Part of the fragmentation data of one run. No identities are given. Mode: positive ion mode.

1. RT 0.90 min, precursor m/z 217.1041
ms2 <- data.frame(moz = c(217.104, 198.004, 174.975, 195.051, 196.972, 199.099, 199.130, 105.036, 192.998, 199.996),
  h = c(100, 9, 8, 8, 7, 7, 6, 6, 6, 5))

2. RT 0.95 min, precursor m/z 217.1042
ms2 <- data.frame(moz = c(217.103, 173.086, 152.948, 157.021, 198.958, 200.021, 156.964, 157.081),
  h = c(100, 19, 19, 17, 16, 16, 12, 8))

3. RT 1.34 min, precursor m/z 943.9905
ms2 <- data.frame(moz = c(943.990, 675.870, 449.028, 183.096, 614.602, 716.659, 678.715, 787.635),
  h = c(100, 16, 14, 11, 11, 9, 8, 8))

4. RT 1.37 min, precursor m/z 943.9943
ms2 <- data.frame(moz = c(943.992, 697.910, 677.118, 713.740, 209.084, 415.805, 644.025),
  h = c(100, 23, 19, 17, 15, 13, 10))

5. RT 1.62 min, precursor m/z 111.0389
ms2 <- data.frame(moz = c(99.530, 98.510, 74.973, 90.525),
  h = c(100, 40, 28, 26))

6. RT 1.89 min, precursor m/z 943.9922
ms2 <- data.frame(moz = c(944.000, 442.474, 735.337, 786.780, 668.651, 835.887, 933.551, 925.900, 168.095, 830.627),
  h = c(100, 14, 12, 11, 9, 9, 7, 7, 5, 5))

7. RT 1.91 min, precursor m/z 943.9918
ms2 <- data.frame(moz = c(943.998, 711.221, 716.520, 853.488, 629.772, 769.957, 225.048, 859.637, 918.365, 256.186),
  h = c(100, 10, 10, 10, 9, 9, 7, 6, 5, 2))

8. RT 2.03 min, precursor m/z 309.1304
ms2 <- data.frame(moz = c(309.128, 262.888, 213.016, 205.152, 235.140, 307.220),
  h = c(100, 29, 24, 20, 18, 18))

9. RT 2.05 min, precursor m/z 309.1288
ms2 <- data.frame(moz = c(309.131, 216.869, 101.055, 272.992, 191.162, 193.141, 129.093, 171.069),
  h = c(100, 18, 15, 12, 12, 11, 10, 9))

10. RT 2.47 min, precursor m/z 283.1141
ms2 <- data.frame(moz = c(283.113, 151.079, 265.925, 183.099, 225.084, 279.041, 205.115, 189.991, 219.031, 242.018),
  h = c(100, 25, 25, 24, 21, 21, 19, 16, 15, 13))

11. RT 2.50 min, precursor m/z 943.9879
ms2 <- data.frame(moz = c(943.993, 625.740, 405.142, 658.867, 858.731, 469.163, 217.075, 805.553, 233.077, 684.986),
  h = c(100, 22, 19, 19, 18, 17, 16, 15, 14, 13))

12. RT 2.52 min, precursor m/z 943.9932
ms2 <- data.frame(moz = c(943.995, 940.062, 692.990, 644.425, 643.849, 562.221, 642.268, 561.164, 616.742, 279.124),
  h = c(100, 28, 26, 25, 24, 23, 19, 18, 18, 18))

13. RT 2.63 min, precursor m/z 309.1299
ms2 <- data.frame(moz = c(309.130, 216.123, 269.180, 156.891, 223.102, 193.164, 110.979, 242.056, 303.035, 246.147),
  h = c(100, 16, 16, 13, 13, 11, 10, 10, 10, 10))

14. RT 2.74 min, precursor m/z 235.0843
ms2 <- data.frame(moz = c(235.084, 217.123, 102.063, 180.045, 157.068, 217.075, 188.086, 173.081, 129.073, 181.124),
  h = c(100, 32, 24, 24, 22, 22, 21, 20, 18, 16))

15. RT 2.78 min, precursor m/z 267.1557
ms2 <- data.frame(moz = c(267.154, 155.066, 185.055, 215.029, 209.026, 227.962, 249.171, 249.118, 248.951, 136.061),
  h = c(100, 24, 24, 22, 19, 19, 19, 17, 15, 14))

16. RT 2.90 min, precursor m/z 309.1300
ms2 <- data.frame(moz = c(309.131, 230.065, 171.064, 273.045, 167.071, 262.030, 175.080, 276.200, 281.074, 301.066),
  h = c(100, 25, 23, 22, 21, 21, 20, 19, 19, 18))

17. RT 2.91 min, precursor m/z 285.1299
ms2 <- data.frame(moz = c(285.130, 113.060, 238.029, 207.876, 207.142, 252.996, 269.136, 237.087, 240.126, 195.145),
  h = c(100, 31, 29, 23, 23, 23, 19, 17, 15, 13))

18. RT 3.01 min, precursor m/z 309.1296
ms2 <- data.frame(moz = c(309.130, 289.072, 197.038, 188.072, 215.107, 223.054, 257.082, 307.151, 237.031, 287.095),
  h = c(100, 22, 21, 16, 15, 15, 15, 14, 14, 13))

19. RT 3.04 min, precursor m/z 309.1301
ms2 <- data.frame(moz = c(309.133, 307.148, 293.208, 286.906, 248.891, 291.155, 267.936, 207.133, 175.131, 248.942),
  h = c(100, 29, 16, 14, 13, 13, 12, 12, 11, 10))

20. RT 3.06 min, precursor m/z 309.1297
ms2 <- data.frame(moz = c(309.130, 307.152, 230.899, 225.093, 111.078, 188.055, 262.078, 240.197, 246.100, 165.093),
  h = c(100, 46, 29, 28, 27, 27, 27, 26, 25, 22))

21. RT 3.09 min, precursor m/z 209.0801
ms2 <- data.frame(moz = c(209.078, 199.064, 171.961, 178.038, 111.084, 103.053, 188.977),
  h = c(100, 25, 22, 21, 19, 15, 13))

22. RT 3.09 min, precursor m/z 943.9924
ms2 <- data.frame(moz = c(943.997, 365.132, 367.172, 193.083, 650.580, 544.080, 304.013, 353.025, 692.113, 365.188),
  h = c(100, 43, 31, 28, 26, 25, 24, 23, 23, 22))

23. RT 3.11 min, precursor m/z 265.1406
ms2 <- data.frame(moz = c(265.139, 208.977, 219.089, 161.125, 227.015, 173.096, 246.069, 125.059, 157.118, 209.121),
  h = c(100, 21, 20, 19, 18, 17, 17, 16, 14, 14))

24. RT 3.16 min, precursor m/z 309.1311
ms2 <- data.frame(moz = c(309.129, 307.152, 228.064, 181.059, 291.064, 299.165, 248.094, 250.846, 238.115, 241.108),
  h = c(100, 28, 20, 19, 17, 17, 15, 15, 14, 14))

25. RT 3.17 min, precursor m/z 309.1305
ms2 <- data.frame(moz = c(309.133, 307.157, 181.054, 267.076, 111.080, 179.021, 268.090, 292.073, 307.122, 197.078),
  h = c(100, 45, 26, 22, 19, 17, 16, 16, 15, 14))

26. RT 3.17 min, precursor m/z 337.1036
ms2 <- data.frame(moz = c(337.107, 240.080, 285.997, 167.069, 319.089, 297.926, 263.046, 335.192, 264.013, 231.054),
  h = c(100, 24, 24, 23, 21, 20, 18, 18, 17, 16))

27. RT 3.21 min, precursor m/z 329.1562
ms2 <- data.frame(moz = c(329.156, 267.027, 181.049, 290.143, 293.170, 168.108, 211.093, 90.978, 189.089, 194.125),
  h = c(100, 24, 18, 16, 15, 15, 15, 14, 14, 14))

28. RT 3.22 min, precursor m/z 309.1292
ms2 <- data.frame(moz = c(309.132, 307.157, 247.129, 157.103, 233.117, 267.157, 291.135, 306.951, 249.139),
  h = c(100, 33, 25, 19, 19, 19, 18, 17, 11))

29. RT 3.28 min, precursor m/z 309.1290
ms2 <- data.frame(moz = c(309.132, 201.161, 263.043, 183.976, 299.920, 254.868, 181.049, 163.039, 230.044, 291.043),
  h = c(100, 28, 27, 26, 26, 24, 22, 20, 20, 20))

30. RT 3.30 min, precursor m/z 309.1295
ms2 <- data.frame(moz = c(309.134, 218.874, 291.179, 219.033, 136.950, 185.907, 175.125, 266.026, 247.176, 275.076),
  h = c(100, 33, 20, 19, 18, 18, 17, 16, 15, 14))

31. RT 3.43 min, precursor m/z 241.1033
ms2 <- data.frame(moz = c(241.104, 223.096, 219.024, 145.036, 222.053, 176.996, 219.060, 225.138, 218.977, 157.088),
  h = c(100, 29, 28, 25, 23, 21, 21, 21, 20, 19))

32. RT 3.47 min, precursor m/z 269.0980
ms2 <- data.frame(moz = c(269.100, 149.062, 229.118, 245.114, 161.128),
  h = c(100, 20, 14, 10, 9))

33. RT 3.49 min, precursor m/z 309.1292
ms2 <- data.frame(moz = c(309.130, 179.029, 218.986, 285.074, 273.091, 213.932, 128.987, 195.106, 307.181, 255.021),
  h = c(100, 20, 18, 18, 18, 17, 15, 15, 15, 14))

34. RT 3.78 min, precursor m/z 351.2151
ms2 <- data.frame(moz = c(351.212, 349.191, 338.653, 316.220, 293.825, 333.195, 101.079, 211.124, 99.085, 272.927),
  h = c(100, 30, 28, 22, 18, 18, 18, 17, 16, 16))

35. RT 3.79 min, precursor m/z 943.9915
ms2 <- data.frame(moz = c(943.990, 682.086, 801.878, 219.060, 309.132, 876.216, 781.677, 828.029, 833.269, 265.140),
  h = c(100, 37, 32, 31, 26, 26, 21, 21, 21, 20))

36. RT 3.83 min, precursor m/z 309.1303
ms2 <- data.frame(moz = c(309.131, 242.899, 293.179, 251.152, 136.126, 150.107, 219.063, 211.131, 228.004, 282.133),
  h = c(100, 28, 28, 25, 24, 24, 23, 18, 18, 17))

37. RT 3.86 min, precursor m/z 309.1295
ms2 <- data.frame(moz = c(309.130, 245.114, 117.097, 219.134, 131.071, 273.115, 281.077, 275.199, 297.084, 145.103),
  h = c(100, 32, 24, 24, 21, 21, 21, 18, 17, 15))

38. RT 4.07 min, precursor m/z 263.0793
ms2 <- data.frame(moz = c(263.080, 157.071, 261.080, 214.221, 245.074, 219.100, 243.157, 113.062, 201.088, 144.986),
  h = c(100, 21, 16, 15, 13, 12, 12, 12, 12, 10))

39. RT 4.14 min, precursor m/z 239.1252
ms2 <- data.frame(moz = c(239.124, 117.088, 229.094, 142.032, 231.054, 163.080, 99.075),
  h = c(100, 22, 19, 18, 16, 11, 8))

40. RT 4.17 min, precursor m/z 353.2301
ms2 <- data.frame(moz = c(353.229, 329.105, 295.148, 310.899, 251.127, 167.105, 201.113, 229.076, 203.052, 249.171),
  h = c(100, 23, 22, 21, 19, 19, 18, 18, 17, 17))

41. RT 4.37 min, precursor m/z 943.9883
ms2 <- data.frame(moz = c(943.991, 366.106, 765.018, 548.950, 597.189, 654.752, 679.274, 179.076, 452.224, 518.328),
  h = c(100, 27, 24, 24, 21, 21, 21, 20, 20, 20))

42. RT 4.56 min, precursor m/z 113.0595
ms2 <- data.frame(moz = c(113.060, 113.009),
  h = c(100, 8))

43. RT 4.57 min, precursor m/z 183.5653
ms2 <- data.frame(moz = c(181.063, 172.056, 161.014, 155.023, 165.095, 177.978, 181.011, 153.076, 124.990, 137.099),
  h = c(100, 75, 22, 21, 20, 20, 20, 19, 17, 17))

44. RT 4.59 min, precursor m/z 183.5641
ms2 <- data.frame(moz = c(172.057, 179.021, 143.001, 181.061, 159.965, 124.995, 161.011, 163.028, 172.968, 176.866),
  h = c(100, 49, 39, 39, 32, 29, 21, 21, 20, 20))

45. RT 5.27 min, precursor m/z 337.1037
ms2 <- data.frame(moz = c(337.105, 136.082, 183.086, 193.092, 260.919, 320.881, 282.870, 151.866, 308.905, 322.398),
  h = c(100, 27, 18, 18, 18, 18, 17, 16, 16, 16))

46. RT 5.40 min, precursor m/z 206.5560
ms2 <- data.frame(moz = c(105.033, 160.988, 197.012, 77.041, 178.999, 189.050, 196.988, 180.002, 182.969, 205.034),
  h = c(100, 28, 27, 21, 14, 11, 11, 9, 9, 9))

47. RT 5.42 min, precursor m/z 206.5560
ms2 <- data.frame(moz = c(105.032, 179.000, 197.009, 195.028, 106.038, 81.035, 167.028, 109.103, 190.027),
  h = c(100, 42, 32, 29, 24, 22, 19, 16, 12))

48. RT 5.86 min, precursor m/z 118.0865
ms2 <- data.frame(moz = c(118.087, 90.057, 114.174),
  h = c(100, 22, 5))

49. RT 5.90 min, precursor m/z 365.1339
ms2 <- data.frame(moz = c(365.131, 289.150, 298.111, 117.090, 261.878, 349.245, 201.053, 358.661, 246.075, 227.057),
  h = c(100, 34, 23, 21, 21, 21, 20, 19, 16, 16))

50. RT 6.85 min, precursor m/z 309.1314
ms2 <- data.frame(moz = c(309.130, 307.205, 268.898, 200.858, 250.843, 180.184),
  h = c(100, 21, 19, 13, 7, 4))

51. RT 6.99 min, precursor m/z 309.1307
ms2 <- data.frame(moz = c(309.129, 259.861, 274.221, 307.226, 297.156, 158.958, 290.825, 273.885, 254.864, 151.150),
  h = c(100, 11, 10, 10, 9, 7, 6, 6, 5, 5))

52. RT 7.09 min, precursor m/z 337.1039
ms2 <- data.frame(moz = c(337.106, 125.061, 111.116, 173.013, 205.120, 326.919),
  h = c(100, 27, 25, 14, 14, 13))

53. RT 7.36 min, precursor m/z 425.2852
ms2 <- data.frame(moz = c(425.288, 177.118, 243.060, 402.708, 391.324, 397.712, 360.851, 418.498, 423.266, 421.256),
  h = c(100, 6, 6, 5, 5, 5, 4, 4, 4, 4))

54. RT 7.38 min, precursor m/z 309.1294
ms2 <- data.frame(moz = c(309.130, 258.872, 221.878, 194.195, 293.180, 228.928, 253.223, 263.238, 273.259, 185.147),
  h = c(100, 29, 27, 20, 20, 19, 19, 19, 19, 18))

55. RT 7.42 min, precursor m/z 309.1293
ms2 <- data.frame(moz = c(309.129, 109.085, 258.861, 285.875, 290.880, 218.866, 252.898, 306.979, 264.887, 292.809),
  h = c(100, 16, 13, 13, 13, 10, 9, 8, 8, 7))

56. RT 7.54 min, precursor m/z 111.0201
ms2 <- data.frame(moz = c(106.016, 100.011, 103.945, 97.011, 98.963, 88.022),
  h = c(100, 82, 67, 58, 42, 38))

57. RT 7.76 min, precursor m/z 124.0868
ms2 <- data.frame(moz = c(124.086, 124.112, 123.095, 124.041),
  h = c(100, 19, 18, 11))

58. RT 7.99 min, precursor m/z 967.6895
ms2 <- data.frame(moz = c(967.690, 583.398, 250.210, 173.160, 833.616, 158.986, 321.931, 963.743, 408.932, 442.739),
  h = c(100, 15, 13, 12, 10, 10, 10, 10, 10, 10))

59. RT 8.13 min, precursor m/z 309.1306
ms2 <- data.frame(moz = c(309.129, 236.881, 201.859, 272.868, 285.878),
  h = c(100, 17, 16, 13, 12))

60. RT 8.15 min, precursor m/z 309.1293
ms2 <- data.frame(moz = c(309.132, 105.068, 200.853, 272.894, 218.939, 268.298, 164.112, 242.852, 258.871, 177.025),
  h = c(100, 11, 10, 10, 9, 8, 7, 7, 6, 5))

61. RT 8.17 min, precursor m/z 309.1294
ms2 <- data.frame(moz = c(309.131, 258.883, 206.858, 272.223, 236.820, 236.878),
  h = c(100, 27, 26, 18, 16, 16))

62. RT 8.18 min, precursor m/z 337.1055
ms2 <- data.frame(moz = c(337.101, 80.951, 185.022, 257.258, 258.867, 252.954),
  h = c(100, 32, 27, 26, 11, 5))

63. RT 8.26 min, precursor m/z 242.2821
ms2 <- data.frame(moz = c(242.284, 173.978),
  h = c(100, 18))

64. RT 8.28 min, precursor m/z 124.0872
ms2 <- data.frame(moz = c(124.088, 123.964, 124.029, 123.087),
  h = c(100, 18, 15, 11))

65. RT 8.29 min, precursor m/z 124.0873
ms2 <- data.frame(moz = c(124.089, 123.093, 124.061, 123.963, 124.034),
  h = c(100, 34, 10, 10, 7))

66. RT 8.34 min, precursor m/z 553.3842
ms2 <- data.frame(moz = c(553.377, 115.113, 550.628, 173.154, 524.486, 537.002, 348.279, 301.723, 173.123, 384.789),
  h = c(100, 17, 14, 13, 13, 11, 10, 9, 9, 9))

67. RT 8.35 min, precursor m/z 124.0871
ms2 <- data.frame(moz = c(124.086, 123.085, 124.117, 123.103),
  h = c(100, 17, 15, 15))

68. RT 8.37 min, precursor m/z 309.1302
ms2 <- data.frame(moz = c(309.129, 99.077, 272.848, 111.118, 162.904),
  h = c(100, 25, 19, 18, 17))

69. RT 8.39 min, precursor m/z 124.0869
ms2 <- data.frame(moz = c(124.086, 124.057),
  h = c(100, 18))

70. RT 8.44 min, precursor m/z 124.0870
ms2 <- data.frame(moz = c(124.087, 124.053, 123.091, 122.829, 124.479),
  h = c(100, 29, 21, 21, 9))

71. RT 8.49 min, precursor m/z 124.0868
ms2 <- data.frame(moz = c(124.088, 123.094, 123.733, 124.419),
  h = c(100, 19, 16, 5))

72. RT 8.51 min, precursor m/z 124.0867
ms2 <- data.frame(moz = c(124.087, 124.037),
  h = c(100, 19))

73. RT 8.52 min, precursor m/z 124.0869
ms2 <- data.frame(moz = c(124.087, 123.094, 123.963, 124.037, 123.945),
  h = c(100, 15, 10, 10, 9))

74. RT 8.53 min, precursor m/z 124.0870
ms2 <- data.frame(moz = c(124.086, 80.680),
  h = c(100, 3))

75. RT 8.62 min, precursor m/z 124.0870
ms2 <- data.frame(moz = c(124.086, 123.094, 123.959),
  h = c(100, 12, 8))

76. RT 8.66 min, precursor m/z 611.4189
ms2 <- data.frame(moz = c(611.423, 173.152, 608.944, 115.115, 244.173, 175.132, 368.266, 309.234, 544.369, 447.708),
  h = c(100, 10, 9, 7, 6, 6, 6, 6, 6, 6))

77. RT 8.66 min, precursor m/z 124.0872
ms2 <- data.frame(moz = c(124.087, 123.095, 124.039, 124.108),
  h = c(100, 12, 9, 9))

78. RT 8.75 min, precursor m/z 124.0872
ms2 <- data.frame(moz = c(124.087, 124.037, 123.097, 124.119),
  h = c(100, 14, 9, 7))

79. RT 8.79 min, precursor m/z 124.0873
ms2 <- data.frame(moz = c(124.087, 123.093, 124.036, 124.110),
  h = c(100, 16, 11, 11))

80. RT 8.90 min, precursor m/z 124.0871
ms2 <- data.frame(moz = c(124.087, 123.097, 124.148, 123.074, 124.032),
  h = c(100, 10, 10, 7, 6))

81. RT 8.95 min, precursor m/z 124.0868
ms2 <- data.frame(moz = c(124.087, 124.038, 123.959, 123.090),
  h = c(100, 12, 4, 3))

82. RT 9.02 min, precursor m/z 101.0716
ms2 <- data.frame(moz = c(101.071, 101.090, 101.324),
  h = c(100, 24, 9))

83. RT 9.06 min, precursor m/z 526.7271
ms2 <- data.frame(moz = c(190.904, 188.911, 208.914, 361.192, 236.964, 282.980, 135.002, 173.154, 99.077, 357.866),
  h = c(100, 36, 36, 26, 25, 24, 23, 23, 22, 22))

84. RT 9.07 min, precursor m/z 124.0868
ms2 <- data.frame(moz = c(124.087, 124.034, 124.140, 123.056, 124.061, 123.930, 123.966),
  h = c(100, 11, 8, 7, 6, 6, 5))

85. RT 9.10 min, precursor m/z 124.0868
ms2 <- data.frame(moz = c(124.087, 83.059),
  h = c(100, 8))

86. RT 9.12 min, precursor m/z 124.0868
ms2 <- data.frame(moz = c(124.087, 123.092, 123.966, 123.981),
  h = c(100, 13, 6, 6))

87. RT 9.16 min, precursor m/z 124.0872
ms2 <- data.frame(moz = c(124.087, 123.093, 124.122, 124.107, 123.961),
  h = c(100, 12, 8, 6, 6))

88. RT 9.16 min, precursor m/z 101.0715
ms2 <- data.frame(moz = c(101.071, 100.079),
  h = c(100, 33))

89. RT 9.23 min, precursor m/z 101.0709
ms2 <- data.frame(moz = c(101.073, 100.111, 101.120),
  h = c(100, 29, 23))

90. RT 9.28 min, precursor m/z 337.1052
ms2 <- data.frame(moz = c(337.104, 200.031, 168.039, 89.057, 243.850, 319.285, 249.100, 122.915),
  h = c(100, 18, 18, 15, 14, 14, 12, 4))

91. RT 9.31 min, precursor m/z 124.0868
ms2 <- data.frame(moz = c(124.088, 108.066),
  h = c(100, 7))

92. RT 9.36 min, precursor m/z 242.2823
ms2 <- data.frame(moz = c(242.283, 175.028),
  h = c(100, 24))

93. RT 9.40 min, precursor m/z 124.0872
ms2 <- data.frame(moz = c(124.086, 124.039, 123.092, 123.964),
  h = c(100, 30, 18, 6))

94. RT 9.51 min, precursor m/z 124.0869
ms2 <- data.frame(moz = c(124.087, 98.756),
  h = c(100, 3))

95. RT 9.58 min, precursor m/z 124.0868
ms2 <- data.frame(moz = c(124.087, 123.096, 123.955, 123.076),
  h = c(100, 10, 3, 3))

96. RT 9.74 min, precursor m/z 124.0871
ms2 <- data.frame(moz = c(124.088, 79.026),
  h = c(100, 7))

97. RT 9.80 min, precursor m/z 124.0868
ms2 <- data.frame(moz = c(124.087, 123.097, 124.142, 124.002, 123.079, 124.108, 123.968),
  h = c(100, 14, 11, 10, 9, 7, 6))

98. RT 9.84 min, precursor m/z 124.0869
ms2 <- data.frame(moz = c(124.087, 123.094, 124.036, 124.057, 123.081, 124.011),
  h = c(100, 28, 16, 12, 8, 2))

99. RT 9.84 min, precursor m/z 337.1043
ms2 <- data.frame(moz = c(337.106, 245.889, 184.894, 335.288, 167.108, 276.049, 319.296, 335.226, 320.208),
  h = c(100, 12, 12, 11, 10, 9, 8, 7, 5))

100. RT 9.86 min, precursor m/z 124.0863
ms2 <- data.frame(moz = c(124.087, 107.062),
  h = c(100, 4))

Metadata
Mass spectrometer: maXis
Run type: blank
Method: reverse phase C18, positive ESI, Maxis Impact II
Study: Lululemon clothes study
Accession: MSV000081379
